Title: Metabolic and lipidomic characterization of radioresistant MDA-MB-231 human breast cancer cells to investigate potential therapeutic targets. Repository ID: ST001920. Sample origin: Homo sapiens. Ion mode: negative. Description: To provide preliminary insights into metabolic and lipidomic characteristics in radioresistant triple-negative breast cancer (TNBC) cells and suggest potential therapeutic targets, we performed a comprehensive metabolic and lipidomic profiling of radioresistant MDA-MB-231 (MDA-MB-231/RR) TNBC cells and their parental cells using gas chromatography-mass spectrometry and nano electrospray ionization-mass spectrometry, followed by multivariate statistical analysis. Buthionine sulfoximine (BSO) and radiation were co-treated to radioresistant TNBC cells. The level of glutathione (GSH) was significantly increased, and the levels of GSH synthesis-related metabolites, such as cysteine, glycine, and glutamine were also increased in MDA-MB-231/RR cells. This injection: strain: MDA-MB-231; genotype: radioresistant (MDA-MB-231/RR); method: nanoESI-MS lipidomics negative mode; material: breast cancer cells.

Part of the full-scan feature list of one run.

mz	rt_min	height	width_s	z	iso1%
759.1	0.21	3.8e3	8	-	-
774.5	0.21	3.5e3	3	-	-
626.2	0.21	3.5e3	18	1	63
617.3	0.21	2.7e3	2	-	-
666.1	0.21	2.6e3	2	-	-
817.4	0.21	2.3e3	6	-	-
693.5	0.21	2.2e3	3	-	-
1029.5	0.21	2.1e3	1	-	-
694.6	0.21	2.0e3	1	-	-
659.2	0.21	1.9e3	2	-	-
1056.4	0.21	1.8e3	2	-	-
782.9	0.21	1.7e3	1	-	-
655.9	0.21	1.7e3	1	-	-
1044.4	0.21	1.5e3	1	-	-
1077.0	0.21	1.4e3	1	-	-
750.6	0.21	4.0e3	9	-	-
806.7	0.21	3.9e3	6	-	-
1066.9	0.21	3.4e3	2	-	-
1053.8	0.21	2.3e3	2	1	103
1061.3	0.21	2.1e3	5	-	-
1048.5	0.21	1.4e3	2	-	-
860.4	0.21	1.3e3	1	-	-
861.6	0.21	2.9e3	8	-	-
579.7	0.21	2.7e3	2	-	-
883.5	0.21	2.7e3	8	-	-
830.7	0.21	2.4e3	2	-	-
621.0	0.21	2.0e3	1	-	-
821.6	0.21	1.7e3	2	-	-
1036.3	0.21	1.6e3	2	-	-
1076.5	0.21	1.3e3	1	-	-
719.7	0.21	3.7e3	3	-	-
630.6	0.21	3.6e3	24	-	-
722.6	0.21	3.1e3	9	-	-
533.2	0.21	2.7e3	17	-	-
404.2	0.21	2.0e3	3	-	-
762.9	0.21	2.0e3	2	-	-
1036.5	0.21	1.9e3	4	-	-
649.3	0.21	1.8e3	2	-	-
1029.6	0.21	1.7e3	1	-	-
556.0	0.21	1.7e3	2	-	-
